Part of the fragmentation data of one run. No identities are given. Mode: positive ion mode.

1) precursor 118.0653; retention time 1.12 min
(115.0414 2)
(118.0648 100)

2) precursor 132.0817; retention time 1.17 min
(86.0956 15)
(115.0384 3)
(117.0553 11)
(132.0834 100)

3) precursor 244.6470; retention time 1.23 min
(84.0827 19)
(86.0965 72)
(104.0514 84)
(118.0920 26)
(120.0749 32)
(129.1017 93)
(130.0462 27)
(130.1068 30)
(131.0540 24)
(133.0573 34)
(147.0503 20)
(147.0809 86)
(147.1135 62)
(148.0077 17)
(148.0641 24)
(170.0580 32)
(175.1115 22)
(179.0818 24)
(181.0975 47)
(182.0907 26)
(183.1473 32)
(197.0669 26)
(197.1206 25)
(217.1051 41)
(217.1299 71)
(218.1437 39)
(226.1509 41)
(227.1385 72)
(229.1172 100)
(237.1109 20)
(243.1349 38)

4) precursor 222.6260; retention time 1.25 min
(84.0447 57)
(88.0337 10)
(104.0575 13)
(115.0765 20)
(116.0825 10)
(128.0333 10)
(129.1014 16)
(130.0502 100)
(155.0822 10)
(159.0807 11)
(164.1430 16)
(166.0914 8)
(166.1127 14)
(173.1060 10)
(173.1319 54)
(174.1209 17)
(175.0866 21)
(176.1103 10)
(177.1064 14)
(178.1400 23)
(181.1035 12)
(183.1538 9)
(185.1658 16)
(196.1093 11)
(196.1341 17)
(201.1212 39)
(202.1483 10)
(204.0889 15)
(205.0732 11)
(213.1557 20)
(214.1207 9)
(214.1683 17)

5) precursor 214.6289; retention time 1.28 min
(84.0446 100)
(99.0949 19)
(102.0921 11)
(110.0707 14)
(115.0574 19)
(115.0795 13)
(116.0648 12)
(117.0870 19)
(129.1038 13)
(130.0395 34)
(130.0546 39)
(143.8580 6)
(157.0612 6)
(157.1062 21)
(157.1326 51)
(166.1247 17)
(168.1117 43)
(169.0779 12)
(169.1311 5)
(176.1211 14)
(183.1447 35)
(185.0964 18)
(185.1308 81)
(187.1243 46)
(187.1506 11)
(196.1394 21)
(206.1055 17)
(211.1305 12)
(213.1246 19)

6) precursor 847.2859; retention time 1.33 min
(120.0824 5)
(165.1051 5)
(199.0681 5)
(229.1528 5)
(241.0777 11)
(244.1291 26)
(258.1077 8)
(259.1024 7)
(276.1331 20)
(282.1127 7)
(310.1109 9)
(311.1012 7)
(328.1076 15)
(345.1463 8)
(389.1644 5)
(411.1687 7)
(428.2470 13)
(429.1661 5)
(445.2465 6)
(457.1577 5)
(474.1837 14)
(475.1939 8)
(572.1504 5)
(582.3255 13)
(583.3210 8)
(588.2465 7)
(603.2169 6)
(603.2446 7)
(604.2401 7)
(675.9831 6)
(679.3185 6)
(701.2088 5)
(749.3074 9)
(750.3257 5)
(807.9990 22)
(847.2852 100)

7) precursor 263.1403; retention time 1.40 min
(84.0432 2)
(86.0970 8)
(101.1047 2)
(126.0540 3)
(129.1006 2)
(129.1387 2)
(130.0856 2)
(130.1068 2)
(131.0620 2)
(132.0936 1)
(142.0309 1)
(147.1137 8)
(150.0565 4)
(157.1339 44)
(158.1369 7)
(166.0625 2)
(167.0813 5)
(168.0821 2)
(170.0608 3)
(185.1277 20)
(185.1704 3)
(186.1343 2)
(187.1078 2)
(188.0694 5)
(205.0990 3)
(213.1284 2)
(216.1166 1)
(220.1572 2)
(227.1378 1)
(233.1422 2)
(241.1808 2)
(244.1102 3)
(244.1659 40)
(245.1663 4)
(256.1346 2)
(263.1387 100)

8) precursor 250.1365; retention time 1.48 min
(86.0966 11)
(95.0582 5)
(102.0545 4)
(104.0533 18)
(110.0725 19)
(110.1044 5)
(120.0520 4)
(120.0819 100)
(121.0803 26)
(126.0542 5)
(130.0884 7)
(148.0796 6)
(154.1437 4)
(156.0750 41)
(157.0235 5)
(157.0795 4)
(162.1025 5)
(166.0578 5)
(178.0869 7)
(181.0889 6)
(192.0762 4)
(195.1465 8)
(197.0812 4)
(207.1292 5)
(213.0966 4)
(219.0455 5)
(219.1431 22)
(220.1514 8)
(223.1060 4)
(232.0695 4)
(235.1188 31)
(235.1606 5)
(237.1270 5)
(247.1441 29)
(248.0938 5)

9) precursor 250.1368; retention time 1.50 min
(102.0148 4)
(102.0549 9)
(104.0497 16)
(106.0468 5)
(110.0711 22)
(113.0652 5)
(117.0695 5)
(120.0811 100)
(121.0841 4)
(129.1003 9)
(147.1127 14)
(156.0778 44)
(157.0719 5)
(162.1068 9)
(166.0607 4)
(169.0965 5)
(178.0847 8)
(185.1285 6)
(186.0936 5)
(195.1483 7)
(204.0692 8)
(209.1161 6)
(211.1375 5)
(219.1458 47)
(219.1841 4)
(220.1581 10)
(221.1276 4)
(225.1464 4)
(226.1632 7)
(232.1108 5)
(235.1217 19)
(242.1593 4)
(247.1478 17)

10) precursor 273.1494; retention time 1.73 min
(84.0836 31)
(86.0979 54)
(104.0524 33)
(115.0864 32)
(118.0624 32)
(118.0847 38)
(119.0816 36)
(121.0825 32)
(127.0884 36)
(129.1056 64)
(130.0307 33)
(133.0617 51)
(143.1181 34)
(167.0851 31)
(171.1106 57)
(175.0931 50)
(186.0922 40)
(187.0664 41)
(187.1118 64)
(200.1881 31)
(203.0693 79)
(212.0975 50)
(213.0910 72)
(213.1183 33)
(214.1214 31)
(215.1403 67)
(216.1507 38)
(227.1323 33)
(230.1107 100)
(231.0966 31)
(244.1619 38)
(246.1909 36)
(252.0990 35)
(262.1385 64)
(273.1532 85)

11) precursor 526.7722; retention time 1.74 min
(110.0725 23)
(178.1326 18)
(183.1478 5)
(187.1068 7)
(203.1028 100)
(204.1041 8)
(211.1061 5)
(223.1144 5)
(223.1549 34)
(225.1223 7)
(226.1596 6)
(230.1122 8)
(233.1382 6)
(239.1526 5)
(240.1347 16)
(242.1529 5)
(244.0925 5)
(244.1306 23)
(244.1647 31)
(251.1494 30)
(254.1504 5)
(286.1759 12)
(302.1629 5)
(318.1251 7)
(327.1658 10)
(328.1639 5)
(341.2150 35)
(342.2229 14)
(361.1998 19)
(362.1958 5)
(369.1852 6)
(379.1956 7)
(414.2198 5)
(525.1730 6)
(525.2521 9)
(526.7725 60)

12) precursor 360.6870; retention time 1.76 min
(86.0932 5)
(87.1020 5)
(110.0711 34)
(116.0701 60)
(129.1020 29)
(130.1043 5)
(156.0762 7)
(157.0835 5)
(166.0631 7)
(176.1207 20)
(189.1208 5)
(197.1707 5)
(199.0722 7)
(199.1765 32)
(200.1835 5)
(215.1368 9)
(216.1170 5)
(221.1117 5)
(223.1552 5)
(224.1641 5)
(226.1224 13)
(227.1082 9)
(227.1765 49)
(228.1768 7)
(235.1181 9)
(243.1336 7)
(244.1313 7)
(247.1284 8)
(248.1233 6)
(251.1505 12)
(253.1262 7)
(337.1533 15)
(358.2029 9)
(359.1378 7)
(359.1746 7)
(360.6886 100)

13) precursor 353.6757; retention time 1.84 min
(84.0809 4)
(86.0967 5)
(104.0540 5)
(110.0736 4)
(127.0870 58)
(128.0916 4)
(129.1034 10)
(130.0857 8)
(147.1141 22)
(155.0828 5)
(175.0899 100)
(176.0953 8)
(177.0859 5)
(181.0630 4)
(186.0570 5)
(188.0781 3)
(199.0719 6)
(201.1264 9)
(203.0847 63)
(204.0901 9)
(205.0816 3)
(211.1460 3)
(217.0798 7)
(227.0703 4)
(233.0937 9)
(235.1074 4)
(242.1832 4)
(245.0778 11)
(246.0860 3)
(260.1969 60)
(261.0925 5)
(261.2043 7)
(262.2038 4)
(263.1025 5)
(332.1253 4)
(353.6787 29)

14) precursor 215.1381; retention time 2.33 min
(110.0773 11)
(195.1714 4)
(199.1156 10)
(215.1358 100)

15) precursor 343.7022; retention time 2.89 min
(86.0950 4)
(116.0486 5)
(116.0711 37)
(120.0814 4)
(133.0631 3)
(157.1040 4)
(164.0821 9)
(166.0821 7)
(169.1151 6)
(183.1497 8)
(185.1669 4)
(197.1045 9)
(207.0849 4)
(211.1475 4)
(213.0846 5)
(213.1646 4)
(214.1285 18)
(215.1424 6)
(217.1382 4)
(221.1657 3)
(223.1524 4)
(225.0999 13)
(229.1524 100)
(230.1131 10)
(230.1598 6)
(243.1328 5)
(246.1570 4)
(253.0880 6)
(278.1515 3)
(311.1800 10)
(324.1932 4)
(327.1383 3)
(335.2236 3)
(342.1758 4)

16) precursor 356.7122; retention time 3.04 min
(87.1040 7)
(116.0721 48)
(117.0797 7)
(120.0824 7)
(125.0673 7)
(141.0995 6)
(159.0736 6)
(162.1019 6)
(181.0670 9)
(181.1010 11)
(183.1263 11)
(199.1861 15)
(201.1355 7)
(206.0917 7)
(223.1201 12)
(227.1780 28)
(229.1071 7)
(229.1559 100)
(230.1614 15)
(233.1114 6)
(240.1450 58)
(241.1067 10)
(241.1406 10)
(241.1878 6)
(245.1892 16)
(269.1080 7)
(278.1188 6)
(291.1728 8)
(300.1661 6)
(319.1861 6)
(320.1728 10)
(321.1910 7)
(336.1970 6)
(337.1853 9)
(355.0913 10)
(356.7137 7)

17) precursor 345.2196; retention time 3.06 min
(86.0904 5)
(110.0730 25)
(116.0703 61)
(118.0660 6)
(130.0658 11)
(161.1179 5)
(178.1140 5)
(178.1325 17)
(179.1423 7)
(183.1502 9)
(197.1334 5)
(207.1539 4)
(213.1656 5)
(214.1265 5)
(215.1414 5)
(217.1187 6)
(217.1393 5)
(223.1275 5)
(223.1559 38)
(224.1532 8)
(229.1539 100)
(230.1643 15)
(233.1252 6)
(233.1528 7)
(234.1236 7)
(235.0787 5)
(251.1494 51)
(259.1432 5)
(261.1313 6)
(279.1474 5)
(280.1428 5)
(312.1814 5)
(315.2050 5)
(324.2370 5)
(327.1033 7)
(339.1450 6)

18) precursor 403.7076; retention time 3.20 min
(86.0920 3)
(110.0689 4)
(116.0706 37)
(120.0825 11)
(121.0830 6)
(126.0839 4)
(132.1015 3)
(148.0606 7)
(166.0904 5)
(169.0986 6)
(217.0630 3)
(217.1366 18)
(218.1390 4)
(219.1470 20)
(220.1478 4)
(222.1232 3)
(229.1511 15)
(234.1768 3)
(244.1266 6)
(245.1127 100)
(246.1131 19)
(247.1460 29)
(248.1482 5)
(268.1599 3)
(279.1049 3)
(282.1253 6)
(288.1720 8)
(289.1721 5)
(296.1516 4)
(315.1272 4)
(316.1659 15)
(317.1562 4)
(318.1861 12)
(349.1908 4)
(374.2134 4)
(392.2001 5)

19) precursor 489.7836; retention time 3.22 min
(116.0696 16)
(120.0824 3)
(171.1153 3)
(173.1284 23)
(198.1214 4)
(199.1458 7)
(201.1214 11)
(202.1291 5)
(203.1031 16)
(209.0927 4)
(226.1199 19)
(227.1120 3)
(229.1048 5)
(229.1554 50)
(230.1615 10)
(243.1118 4)
(244.1289 7)
(247.1386 3)
(263.1394 5)
(312.1635 3)
(326.2062 100)
(327.2072 12)
(328.2073 4)
(340.1613 28)
(341.1584 3)
(342.1852 4)
(428.2079 4)
(437.2119 4)
(453.2462 16)
(454.2402 5)

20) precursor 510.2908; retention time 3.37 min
(86.0964 5)
(101.0709 3)
(102.0530 4)
(118.0876 10)
(120.0800 6)
(147.0754 4)
(169.1341 6)
(171.1467 19)
(195.1124 8)
(197.1304 10)
(199.1085 6)
(199.1433 29)
(217.1353 9)
(227.1035 14)
(229.1214 5)
(229.1556 17)
(244.1275 20)
(245.1137 100)
(246.1181 6)
(261.1550 3)
(263.1431 6)
(265.1588 4)
(283.1315 4)
(326.1733 5)
(342.1804 16)
(344.1806 37)
(345.1836 4)
(358.2094 4)
(414.2195 8)
(427.2694 9)
(441.2489 4)
(455.2640 16)
(466.3003 4)
(472.2971 5)
(473.2978 3)
(510.2855 6)

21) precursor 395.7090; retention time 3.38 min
(86.0927 11)
(102.0514 5)
(116.0715 12)
(118.0821 7)
(120.0812 17)
(121.0847 5)
(136.0759 19)
(155.0819 8)
(156.0821 5)
(178.0865 5)
(183.1466 8)
(197.1300 6)
(198.1272 5)
(199.1079 9)
(209.1421 6)
(212.1109 8)
(217.1333 19)
(218.1386 6)
(229.1526 100)
(230.1582 11)
(233.1308 22)
(237.1452 9)
(245.1289 22)
(246.1318 6)
(251.1519 5)
(261.1250 20)
(286.1417 5)
(302.1465 8)
(318.1327 8)
(318.1543 6)
(330.1630 9)
(342.1805 6)
(350.2202 5)
(376.2039 8)
(383.2334 9)
(388.1979 6)

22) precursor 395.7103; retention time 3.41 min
(86.0923 7)
(116.0688 18)
(117.0608 6)
(121.0854 5)
(132.0995 6)
(166.0572 8)
(167.0676 6)
(180.1062 5)
(186.0450 5)
(188.1359 4)
(192.1141 4)
(201.0963 6)
(209.1327 11)
(217.0948 8)
(217.1300 6)
(220.1070 19)
(221.1191 7)
(222.1558 5)
(223.0942 6)
(229.1200 7)
(229.1546 100)
(230.1638 8)
(233.1217 5)
(237.1368 25)
(238.1422 7)
(245.1239 15)
(247.1500 8)
(252.1543 6)
(261.1226 6)
(333.2196 5)
(348.1864 5)
(350.2225 20)
(351.2184 6)
(376.1925 13)
(385.7538 7)
(389.2387 6)

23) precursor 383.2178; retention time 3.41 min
(86.1003 6)
(114.0598 4)
(116.0725 100)
(117.0743 7)
(120.0786 5)
(134.0728 11)
(136.0924 6)
(159.0946 4)
(168.0951 4)
(175.0868 4)
(182.1143 6)
(183.1491 7)
(186.1696 5)
(200.1039 4)
(206.1207 4)
(211.1438 11)
(213.1178 5)
(215.1308 5)
(226.1186 6)
(229.1534 21)
(235.1112 4)
(235.1434 7)
(244.1245 8)
(247.1588 13)
(251.1501 6)
(255.1614 23)
(256.1599 7)
(267.1305 7)
(295.1858 7)
(299.1501 30)
(300.1465 6)
(326.2101 4)
(362.1527 4)
(368.2379 10)
(369.2370 4)
(381.1793 5)

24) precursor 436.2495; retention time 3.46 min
(116.0673 75)
(118.0660 17)
(120.0809 20)
(129.1001 19)
(144.0824 26)
(169.1005 21)
(185.1665 21)
(188.0648 19)
(188.1383 21)
(197.1344 25)
(211.1524 31)
(213.1586 38)
(214.1515 19)
(217.1398 30)
(218.1353 37)
(226.2069 31)
(229.1222 33)
(229.1579 100)
(244.1313 21)
(245.1276 24)
(246.1335 19)
(247.1236 34)
(255.1681 20)
(275.0807 17)
(275.1134 17)
(284.0958 18)
(296.1469 35)
(304.6937 17)
(324.1640 19)
(325.0609 18)
(326.1732 19)
(342.1794 32)
(344.1817 31)
(379.1819 18)
(428.9051 17)
(434.1981 18)

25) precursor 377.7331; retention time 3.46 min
(86.1006 13)
(116.0733 23)
(118.0823 26)
(136.0754 13)
(147.0538 13)
(169.1068 13)
(180.0775 14)
(183.1046 15)
(194.1270 14)
(195.1118 16)
(196.1205 15)
(197.1341 15)
(212.1411 19)
(217.0903 21)
(217.1166 17)
(220.0941 13)
(220.1499 12)
(225.1721 18)
(229.1519 100)
(240.1867 13)
(243.1638 12)
(246.1182 13)
(249.1410 17)
(251.1351 19)
(254.1973 19)
(263.1410 34)
(265.0359 15)
(293.1658 14)
(296.1821 31)
(298.1538 13)
(316.1476 15)
(329.1292 16)
(357.1816 18)
(360.1958 22)
(376.1688 15)
(376.2198 24)

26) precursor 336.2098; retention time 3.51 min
(86.0976 27)
(98.0605 10)
(120.0824 44)
(121.0892 28)
(126.0534 9)
(127.0585 13)
(132.1039 100)
(133.1057 7)
(150.0607 14)
(155.1268 17)
(168.1323 17)
(169.1365 11)
(170.9691 7)
(171.1483 58)
(180.1110 6)
(195.1100 10)
(197.1259 20)
(199.1464 37)
(207.1516 9)
(212.1466 8)
(215.0307 15)
(217.0860 8)
(218.1433 12)
(234.1973 11)
(236.1032 7)
(244.1271 9)
(245.1413 15)
(248.1347 11)
(263.1347 17)
(279.1725 7)
(279.2007 13)
(294.1691 9)
(296.1978 29)
(297.1876 6)
(314.1834 30)
(334.1702 9)

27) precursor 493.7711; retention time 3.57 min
(116.0713 100)
(127.0920 3)
(136.0744 8)
(155.0795 4)
(171.1432 5)
(183.1489 11)
(195.1116 4)
(199.1442 5)
(217.1340 14)
(229.1514 24)
(230.1587 7)
(233.1266 4)
(235.1443 28)
(236.1469 4)
(240.1664 4)
(245.1286 21)
(252.1311 6)
(253.1402 5)
(254.1400 4)
(262.1605 4)
(263.1378 32)
(264.1370 6)
(284.1444 4)
(302.1513 5)
(337.2236 13)
(360.1795 6)
(362.2070 5)
(365.1978 7)
(365.2107 8)
(377.1799 5)
(383.2282 11)
(399.2083 8)
(400.2076 3)
(409.2761 3)
(480.2734 5)
(491.2511 4)

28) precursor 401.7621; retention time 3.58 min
(116.0697 4)
(128.1076 3)
(166.0578 12)
(178.1348 4)
(183.1516 3)
(211.1474 4)
(223.1611 5)
(229.1547 100)
(230.1570 15)
(233.1339 4)
(234.1219 20)
(251.0594 4)
(251.1506 41)
(252.1521 8)
(261.1404 6)
(279.1414 4)
(283.1388 3)
(287.6843 3)
(291.2325 3)
(322.2159 4)
(331.1705 4)
(338.1729 4)
(346.2243 4)
(364.2258 17)
(365.2285 5)
(374.1858 5)
(376.1957 17)

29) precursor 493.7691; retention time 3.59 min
(116.0712 100)
(117.0715 5)
(136.0748 9)
(155.0788 6)
(171.1475 8)
(183.1474 21)
(184.1445 4)
(197.1250 4)
(199.1442 10)
(213.1225 7)
(217.1345 16)
(226.1520 4)
(229.1540 42)
(233.1261 4)
(235.1454 18)
(236.1473 4)
(240.1704 5)
(245.1285 15)
(251.1478 5)
(252.1299 9)
(261.1204 4)
(263.1389 26)
(264.1411 4)
(275.1451 4)
(286.1682 4)
(326.2052 5)
(337.2260 11)
(360.1833 8)
(362.2071 4)
(365.2141 11)
(383.2290 13)
(388.2016 4)
(399.2009 4)
(429.2380 5)
(480.2789 7)
(491.2321 4)

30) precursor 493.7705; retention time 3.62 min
(116.0709 100)
(136.0772 10)
(183.1348 10)
(183.1444 10)
(184.0798 9)
(185.1365 6)
(199.1481 7)
(203.0920 6)
(211.1434 6)
(213.1304 7)
(217.1295 10)
(223.1445 6)
(229.0993 8)
(229.1518 29)
(230.1035 7)
(230.1557 8)
(235.1439 20)
(236.1430 8)
(240.1699 9)
(245.1269 12)
(250.1557 9)
(252.1368 7)
(263.1401 30)
(264.1447 6)
(337.2265 11)
(342.1801 6)
(360.1948 6)
(363.1869 6)
(365.2220 13)
(378.1721 7)
(379.6996 7)
(399.2076 11)
(400.1969 6)
(479.2681 6)
(481.2472 6)
(491.2495 8)

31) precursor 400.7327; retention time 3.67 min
(87.0999 6)
(88.0421 7)
(110.0699 9)
(116.0719 100)
(118.0833 16)
(156.0756 6)
(175.1137 8)
(178.1408 6)
(185.0611 7)
(195.1149 6)
(198.1041 6)
(207.0945 8)
(210.1269 7)
(211.1434 11)
(214.1373 7)
(215.1402 10)
(219.0916 6)
(219.1417 6)
(229.1447 21)
(229.1709 6)
(239.1785 7)
(265.0814 8)
(271.1497 6)
(285.1113 9)
(288.1738 10)
(302.1583 8)
(319.1356 7)
(327.1750 9)
(334.1843 17)
(362.1815 41)
(363.1794 10)
(365.1969 6)
(370.1498 5)
(398.2235 8)
(399.1150 5)
(399.1886 9)

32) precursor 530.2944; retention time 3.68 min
(86.0960 9)
(116.0733 12)
(120.0779 14)
(132.1057 8)
(155.0773 16)
(171.1528 9)
(183.1543 15)
(195.1125 13)
(200.1162 7)
(215.1368 32)
(217.1185 10)
(223.1121 15)
(227.1015 13)
(229.1544 100)
(230.1554 24)
(231.1688 11)
(239.1284 14)
(244.1266 27)
(245.1201 26)
(246.1300 10)
(253.0929 7)
(263.1297 7)
(272.1586 8)
(273.1640 8)
(274.1582 11)
(284.1103 10)
(284.1459 9)
(287.1414 7)
(302.1408 10)
(323.2318 8)
(345.2198 7)
(380.1498 10)
(384.2083 8)
(385.2317 9)
(408.1769 12)
(510.3175 9)

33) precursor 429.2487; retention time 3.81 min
(111.0898 2)
(116.0750 5)
(117.0750 3)
(118.0841 3)
(119.0718 3)
(129.1029 3)
(145.0853 2)
(158.0853 17)
(171.0883 10)
(175.1067 2)
(176.1140 2)
(184.1125 2)
(188.1478 2)
(195.1160 3)
(198.1266 4)
(205.1173 2)
(215.1353 8)
(216.1509 2)
(227.1528 32)
(228.1555 7)
(229.1568 12)
(236.1159 3)
(242.1022 4)
(281.1310 2)
(284.1585 3)
(295.1272 3)
(298.1729 39)
(299.1768 10)
(312.1649 7)
(316.1671 26)
(317.1461 3)
(331.1827 3)
(409.2194 2)
(426.2144 2)
(427.2034 2)
(429.2469 100)

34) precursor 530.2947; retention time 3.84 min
(86.0942 11)
(116.0731 8)
(120.0762 12)
(127.0802 8)
(147.0784 9)
(155.0775 12)
(187.1126 16)
(199.1146 8)
(209.1218 8)
(212.1137 8)
(213.1291 26)
(215.1401 9)
(216.1428 8)
(217.1400 8)
(219.0411 8)
(223.1525 13)
(229.1570 100)
(230.1536 20)
(231.1031 9)
(241.1930 8)
(244.0891 17)
(244.1290 20)
(245.1311 15)
(284.1187 9)
(297.2550 10)
(303.1485 11)
(335.2353 9)
(339.1953 12)
(352.1913 10)
(354.1728 9)
(376.2201 9)
(385.1578 10)
(396.1903 9)
(409.2304 11)
(427.2758 8)
(530.2963 68)

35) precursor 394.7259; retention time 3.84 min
(112.0883 7)
(116.0692 13)
(120.0826 12)
(150.0422 9)
(154.1049 9)
(154.1204 11)
(159.1162 7)
(173.1420 7)
(180.0762 7)
(183.0803 7)
(194.1148 23)
(198.1305 9)
(202.1431 8)
(207.1111 8)
(213.0098 7)
(223.1441 100)
(224.0896 12)
(229.1604 31)
(244.1356 8)
(251.1386 29)
(264.1366 7)
(269.1508 22)
(270.1568 7)
(276.1779 12)
(279.1337 59)
(299.1525 9)
(316.1578 7)
(320.2056 9)
(329.0878 10)
(331.0802 7)
(338.1197 8)
(345.1736 8)
(350.2021 30)
(363.1646 8)
(377.0769 8)
(378.1735 7)

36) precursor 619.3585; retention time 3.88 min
(116.0727 15)
(118.0853 10)
(183.1160 6)
(183.1439 6)
(185.1665 11)
(199.1080 30)
(213.1594 58)
(214.1641 24)
(215.1397 9)
(217.1305 10)
(227.1004 35)
(229.1232 15)
(229.1553 31)
(244.1232 12)
(245.1259 31)
(267.2066 11)
(281.1065 5)
(288.1704 6)
(312.2276 98)
(313.2268 15)
(324.2028 6)
(341.1880 6)
(342.1330 8)
(342.1817 13)
(343.1780 7)
(344.1793 100)
(345.1817 19)
(352.9428 9)
(358.2043 9)
(359.2063 6)
(455.2715 11)
(472.2256 9)
(557.3091 6)
(583.3195 16)
(584.3253 9)
(585.3045 11)

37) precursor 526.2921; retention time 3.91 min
(136.0760 9)
(168.0980 7)
(169.1086 9)
(183.1393 9)
(188.0692 7)
(197.1601 7)
(199.1147 7)
(209.0983 9)
(213.0788 8)
(215.1409 20)
(225.1659 11)
(227.1177 36)
(229.1525 100)
(230.1369 11)
(230.1625 9)
(239.1841 6)
(244.1257 10)
(245.1151 59)
(246.1191 21)
(247.1179 7)
(253.1596 7)
(255.1137 39)
(266.1544 9)
(271.1089 11)
(276.1487 8)
(283.1041 26)
(326.2182 8)
(377.7423 7)
(380.1576 16)
(380.1857 12)
(396.2679 8)
(427.2706 7)
(455.2708 16)
(493.2318 10)
(511.2433 20)
(523.2656 9)

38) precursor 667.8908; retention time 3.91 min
(116.0726 26)
(169.1362 27)
(183.1123 19)
(183.1513 23)
(195.1109 13)
(199.1048 18)
(205.1150 14)
(209.0924 15)
(211.1441 29)
(212.1013 12)
(215.1334 14)
(217.1325 15)
(227.0909 20)
(229.1171 20)
(229.1514 55)
(230.1117 23)
(233.1280 12)
(244.1291 32)
(245.1116 97)
(246.1098 18)
(279.1441 12)
(310.2145 18)
(312.2118 11)
(318.1322 12)
(342.1837 15)
(343.1887 11)
(344.1436 21)
(344.1789 100)
(345.1817 19)
(359.2036 19)
(376.2172 13)
(409.2632 23)
(455.2632 20)
(583.3288 19)
(651.3256 12)
(665.4402 18)

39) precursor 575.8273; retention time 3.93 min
(116.0749 13)
(119.0897 10)
(120.0803 13)
(130.0533 9)
(172.0747 9)
(197.1629 24)
(215.1469 25)
(219.0816 15)
(223.1475 15)
(227.1084 18)
(229.1552 100)
(230.1124 11)
(244.1301 19)
(245.1241 20)
(251.1541 17)
(261.1379 10)
(263.1413 12)
(264.1517 12)
(302.1254 10)
(323.1241 9)
(326.2061 16)
(337.2058 11)
(342.1786 11)
(344.1068 12)
(344.1569 33)
(344.1842 83)
(345.1826 37)
(384.2046 9)
(384.2282 9)
(392.2383 11)
(428.2791 12)
(461.2937 13)
(542.2947 10)
(549.1884 9)
(573.2897 22)
(574.2751 9)

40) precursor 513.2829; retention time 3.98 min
(86.0951 14)
(116.0757 21)
(120.0786 11)
(166.0602 10)
(171.1468 48)
(195.0936 12)
(195.1092 10)
(199.1466 30)
(201.1197 10)
(208.1159 10)
(215.1347 18)
(217.1372 12)
(223.1763 10)
(227.1111 20)
(229.1556 100)
(235.1502 10)
(244.1285 12)
(244.9729 11)
(245.1176 94)
(247.1224 11)
(255.0897 12)
(255.1211 21)
(283.1023 10)
(284.1823 13)
(297.1029 11)
(319.1144 12)
(323.0889 12)
(342.1809 18)
(390.1341 10)
(416.1775 37)
(425.2168 12)
(455.2684 10)
(456.1412 12)
(477.2232 11)
(500.7485 10)
(504.6873 12)

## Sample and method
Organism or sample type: Staphylococcus hominis
MS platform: maXis
Setting: healthy human skin isolate
Medium: Tryptic Soy Broth
Material: bacterial culture supernatant extract
Extract: methanol
Dataset: Staphylococcus healthy skin isolates
